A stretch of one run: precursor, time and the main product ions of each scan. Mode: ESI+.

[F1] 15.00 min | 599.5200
89.057 (2.8)
281.029 (4.9)
331.339 (3.4)
384.848 (2.5)
429.213 (3.0)
479.318 (2.7)
480.348 (2.5)
514.993 (3.8)
525.276 (3.4)
599.526 (100.0)

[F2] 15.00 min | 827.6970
182.054 (24.1)
543.486 (44.3)
591.467 (24.1)
629.435 (100.0)
742.538 (77.2)
743.525 (24.1)
806.259 (24.1)

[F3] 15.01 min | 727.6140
131.069 (4.4)
131.074 (9.7)
186.116 (7.4)
229.046 (4.4)
457.221 (6.4)
473.099 (4.9)
501.150 (4.4)
555.476 (4.9)
619.392 (5.2)
655.530 (4.9)
675.425 (8.4)
679.466 (4.9)
685.448 (5.7)
686.838 (5.7)
690.530 (4.4)
727.613 (100.0)

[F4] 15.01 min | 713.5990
231.217 (7.8)
269.203 (6.4)
313.141 (5.6)
374.305 (10.4)
387.193 (6.7)
388.326 (5.9)
408.911 (5.6)
509.449 (6.4)
535.324 (5.0)
537.477 (5.3)
555.509 (5.0)
621.390 (6.7)
632.981 (17.9)
696.582 (9.5)
697.630 (7.8)
713.600 (100.0)

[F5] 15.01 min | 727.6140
150.082 (20.0)
191.110 (5.2)
232.067 (4.9)
234.123 (4.9)
271.061 (4.9)
291.110 (4.7)
301.174 (4.9)
301.222 (7.7)
352.190 (4.9)
389.164 (5.9)
428.292 (5.7)
451.261 (9.1)
470.259 (4.9)
529.492 (4.5)
564.351 (5.9)
613.484 (4.5)
621.409 (9.9)
639.617 (5.2)
640.417 (7.9)
644.541 (5.4)
686.439 (4.5)
727.618 (100.0)

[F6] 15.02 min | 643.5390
261.214 (50.9)
353.206 (34.0)
377.323 (58.5)
378.197 (100.0)
417.295 (35.8)
458.410 (41.5)
459.275 (34.0)
471.328 (39.6)
583.562 (35.8)
583.603 (41.5)
600.581 (83.0)
607.498 (37.7)
625.539 (34.0)
643.539 (31.4)

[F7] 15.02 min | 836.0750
277.989 (4.5)
374.198 (5.7)
423.239 (4.8)
541.427 (16.2)
559.471 (4.3)
677.449 (6.4)
683.556 (5.5)
683.790 (4.3)
703.512 (4.3)
732.163 (7.9)
734.646 (6.0)
787.042 (4.3)
788.646 (4.8)
791.585 (5.0)
799.582 (4.3)
814.537 (6.4)
823.398 (4.8)
836.084 (100.0)

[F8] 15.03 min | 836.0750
327.269 (75.0)
356.294 (34.6)
359.150 (34.6)
397.337 (38.5)
443.842 (38.5)
606.591 (100.0)
620.063 (63.5)
651.931 (36.5)
657.913 (34.6)
694.147 (67.3)
751.506 (38.5)
795.860 (34.6)
801.688 (40.4)
809.549 (38.5)

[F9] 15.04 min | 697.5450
309.986 (21.6)
529.330 (16.4)
545.379 (24.2)
616.972 (20.7)
641.358 (18.1)
642.341 (19.0)
656.076 (19.9)
657.575 (16.4)
679.637 (15.5)
681.577 (15.5)
697.548 (100.0)

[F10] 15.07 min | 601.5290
133.085 (58.1)
222.116 (58.1)
542.486 (41.9)
543.518 (100.0)
544.511 (88.3)

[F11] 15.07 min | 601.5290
123.080 (10.6)
165.170 (12.4)
226.159 (8.9)
246.184 (12.4)
381.080 (8.9)
433.387 (8.0)
539.499 (11.5)
543.522 (18.2)
590.719 (8.0)
601.531 (100.0)

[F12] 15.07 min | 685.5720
225.159 (20.0)
375.303 (28.8)
393.266 (37.7)
429.094 (23.3)
431.405 (23.3)
500.197 (23.3)
563.706 (30.0)
627.594 (27.7)
639.344 (28.8)
645.924 (23.3)
662.770 (27.7)
667.656 (45.5)
685.569 (100.0)

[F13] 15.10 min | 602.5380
89.056 (31.1)
134.088 (54.1)
236.193 (41.0)
267.162 (32.8)
323.081 (63.9)
340.019 (37.7)
357.730 (32.8)
371.138 (37.7)
484.282 (100.0)
519.429 (42.6)
533.444 (29.5)
540.522 (63.9)
556.366 (32.8)
571.878 (31.1)

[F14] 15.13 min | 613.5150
89.062 (39.0)
133.083 (40.0)
177.119 (100.0)
319.292 (21.0)
415.261 (33.0)
433.239 (20.0)
599.225 (19.0)

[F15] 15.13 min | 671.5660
156.951 (18.6)
215.147 (26.8)
253.284 (25.8)
366.742 (45.4)
415.752 (22.7)
439.327 (52.6)
445.329 (24.7)
524.297 (34.0)
529.030 (18.6)
563.469 (23.7)
575.412 (21.7)
590.901 (18.6)
610.475 (22.7)
611.517 (20.6)
648.431 (20.6)
653.582 (30.9)
671.557 (100.0)

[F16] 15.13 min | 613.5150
89.060 (19.7)
133.082 (17.3)
133.090 (100.0)
147.069 (17.3)
201.157 (18.9)
237.170 (20.5)
265.159 (15.7)
335.176 (18.9)
393.053 (17.3)
415.245 (47.2)
437.767 (15.7)
444.067 (18.9)
453.102 (14.9)
517.293 (15.7)
521.216 (15.7)
567.247 (14.2)
575.378 (17.3)
586.311 (19.7)
602.429 (26.0)

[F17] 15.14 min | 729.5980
181.128 (13.7)
236.175 (10.2)
256.951 (9.8)
375.314 (9.4)
381.876 (8.6)
389.249 (7.8)
390.265 (9.4)
459.392 (7.8)
495.305 (15.7)
505.319 (12.9)
525.304 (7.8)
527.495 (12.9)
564.937 (13.3)
622.427 (8.2)
641.447 (10.6)
645.572 (9.8)
669.567 (9.4)
669.618 (20.7)
683.532 (9.8)
699.976 (8.2)
715.394 (9.0)
729.608 (100.0)

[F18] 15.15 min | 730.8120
133.088 (64.1)
193.075 (51.3)
341.193 (51.3)
351.274 (74.4)
377.209 (61.5)
390.295 (51.3)
460.397 (66.7)
469.099 (66.7)
475.339 (84.6)
489.346 (74.4)
512.480 (51.3)
522.075 (82.1)
533.487 (66.7)
555.209 (100.0)
583.188 (46.2)
600.509 (46.2)
621.415 (46.2)
671.591 (69.3)
673.593 (87.2)
685.688 (51.3)

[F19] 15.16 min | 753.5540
425.261 (72.7)
430.282 (50.0)
453.300 (45.5)
516.454 (40.9)
528.141 (54.5)
603.392 (70.5)
623.454 (100.0)
717.756 (61.4)

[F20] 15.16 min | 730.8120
175.956 (42.8)
239.078 (42.8)
275.138 (45.2)
323.260 (73.8)
328.985 (45.2)
363.434 (59.5)
424.267 (52.4)
434.097 (57.2)
483.430 (95.2)
531.477 (66.7)
547.321 (59.5)
573.533 (45.2)
611.528 (50.0)
643.593 (47.6)
647.433 (50.0)
657.623 (45.2)
667.649 (50.0)
671.584 (45.2)
673.439 (59.5)
684.579 (80.9)
703.842 (47.6)
712.608 (100.0)

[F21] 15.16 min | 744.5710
125.134 (13.7)
161.071 (16.0)
174.124 (30.5)
282.051 (13.7)
327.048 (15.3)
417.394 (13.7)
491.050 (16.8)
529.454 (15.3)
560.100 (19.9)
561.095 (18.3)
583.558 (22.9)
599.049 (24.4)
645.589 (21.4)
667.651 (13.7)
673.512 (16.0)
685.602 (15.3)
744.570 (100.0)

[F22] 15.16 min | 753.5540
196.997 (40.4)
262.034 (34.6)
273.109 (48.1)
335.114 (36.6)
465.272 (53.9)
512.019 (38.5)
516.337 (46.1)
522.413 (34.6)
640.562 (36.6)
641.441 (34.6)
647.633 (55.8)
691.633 (46.1)
694.483 (53.9)
712.619 (100.0)
731.825 (38.5)

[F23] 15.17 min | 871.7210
417.025 (6.7)
471.366 (7.9)
481.453 (5.8)
501.472 (6.1)
600.177 (6.1)
643.553 (6.1)
659.720 (6.1)
704.942 (6.1)
791.635 (6.4)
805.658 (6.1)
825.747 (7.9)
837.590 (7.6)
843.570 (5.5)
871.718 (100.0)

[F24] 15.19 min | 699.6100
109.065 (5.4)
177.109 (4.0)
291.227 (5.4)
320.987 (4.0)
355.919 (6.7)
364.238 (4.3)
499.317 (4.5)
529.453 (4.7)
599.560 (4.5)
639.580 (4.5)
640.561 (4.5)
641.505 (4.3)
652.732 (9.6)
673.430 (4.3)
699.614 (100.0)

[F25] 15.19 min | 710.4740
147.010 (60.6)
165.089 (30.3)
191.098 (31.8)
234.153 (30.3)
247.151 (27.3)
325.175 (100.0)
372.288 (27.3)
405.345 (31.8)
417.755 (28.8)
471.335 (27.3)
473.399 (27.3)
496.827 (43.9)
542.113 (31.8)
692.496 (27.3)
707.424 (40.9)

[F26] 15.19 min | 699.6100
125.097 (3.9)
239.066 (3.9)
253.048 (6.8)
319.125 (5.9)
401.310 (3.7)
413.292 (3.9)
413.376 (4.9)
444.309 (9.2)
445.288 (3.7)
501.481 (6.8)
551.514 (3.5)
557.493 (4.3)
577.483 (7.0)
587.520 (3.9)
639.532 (4.1)
639.559 (3.9)
656.626 (4.3)
658.365 (4.9)
665.015 (3.7)
699.618 (100.0)

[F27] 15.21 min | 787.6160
123.940 (34.6)
312.258 (40.4)
515.224 (38.5)
527.318 (42.3)
541.324 (34.6)
564.708 (98.0)
572.509 (40.4)
578.343 (38.5)
589.523 (34.6)
609.581 (36.5)
641.582 (38.5)
727.640 (34.6)
728.636 (100.0)
764.831 (42.3)
769.697 (34.6)

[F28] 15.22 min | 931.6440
107.965 (5.9)
117.088 (24.3)
123.046 (5.3)
302.295 (9.7)
413.900 (5.6)
599.541 (7.9)
617.497 (6.5)
679.479 (5.9)
697.566 (5.3)
776.937 (6.2)
888.696 (6.2)
891.260 (7.6)
931.640 (100.0)

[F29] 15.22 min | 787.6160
173.079 (16.8)
311.306 (18.4)
363.253 (15.1)
375.231 (18.4)
399.031 (49.4)
508.955 (15.9)
558.971 (15.9)
632.940 (20.9)
634.897 (18.4)
652.418 (16.8)
677.416 (16.8)
685.941 (17.6)
713.514 (15.1)
727.620 (17.6)
728.672 (17.6)
787.606 (100.0)

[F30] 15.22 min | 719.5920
209.789 (52.9)
265.110 (100.0)
289.145 (58.9)
296.257 (55.9)
301.070 (55.9)
301.080 (55.9)
417.794 (73.5)
447.322 (70.6)
450.300 (85.3)
463.312 (97.1)
515.451 (61.8)
558.531 (55.9)
580.663 (61.8)
659.703 (82.4)
679.441 (58.9)

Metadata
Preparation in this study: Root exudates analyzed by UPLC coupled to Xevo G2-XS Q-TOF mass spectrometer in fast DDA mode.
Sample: run type: pooled QC
Project: CoverCrop RootExudates LCMS/MS DDA
